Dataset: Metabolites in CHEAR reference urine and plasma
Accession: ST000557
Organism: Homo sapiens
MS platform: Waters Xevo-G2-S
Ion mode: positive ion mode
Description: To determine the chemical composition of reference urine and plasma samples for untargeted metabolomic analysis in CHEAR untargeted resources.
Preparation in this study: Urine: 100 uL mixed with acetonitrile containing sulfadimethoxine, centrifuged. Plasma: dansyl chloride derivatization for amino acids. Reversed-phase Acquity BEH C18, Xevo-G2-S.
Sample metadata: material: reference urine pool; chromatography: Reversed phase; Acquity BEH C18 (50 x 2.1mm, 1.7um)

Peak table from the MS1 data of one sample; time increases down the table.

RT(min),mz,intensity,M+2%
3.11,224.130,5.0e2,-
3.11,308.100,3.5e2,-
3.11,116.054,2.5e2,-
3.11,236.148,2.1e2,-
3.11,330.140,1.8e2,-
3.11,229.113,1.4e2,-
3.13,287.172,5.2e2,-
3.13,289.142,4.1e2,-
3.13,200.018,2.8e2,-
3.13,149.061,2.2e2,-
3.13,255.131,2.0e2,-
3.13,398.196,1.7e2,-
3.15,343.184,5.8e2,-
3.15,210.117,3.0e2,-
3.15,214.986,2.4e2,-
3.15,111.089,8.2e1,-
3.16,117.056,6.1e2,-
3.16,343.180,3.8e2,-
3.18,194.114,5.2e2,-
3.18,279.115,1.8e2,-
3.20,256.134,1.2e2,-
3.22,168.104,5.5e2,-
3.22,143.054,5.4e2,-
3.22,208.102,1.8e2,-
3.23,301.171,5.5e2,-
3.23,301.156,4.0e2,-
3.23,198.997,1.7e2,-
3.23,161.099,1.6e2,-
3.23,184.092,1.5e2,-
3.23,146.083,1.3e2,-
3.25,398.182,6.6e2,-
3.27,257.113,3.4e2,-
3.27,170.087,2.8e2,-
3.27,285.151,1.5e2,-
3.27,343.170,1.5e2,-
3.28,343.195,2.5e2,-
3.28,227.091,2.5e2,-
3.28,136.020,1.8e2,-
3.28,139.050,1.5e2,-
3.30,285.132,6.1e2,-
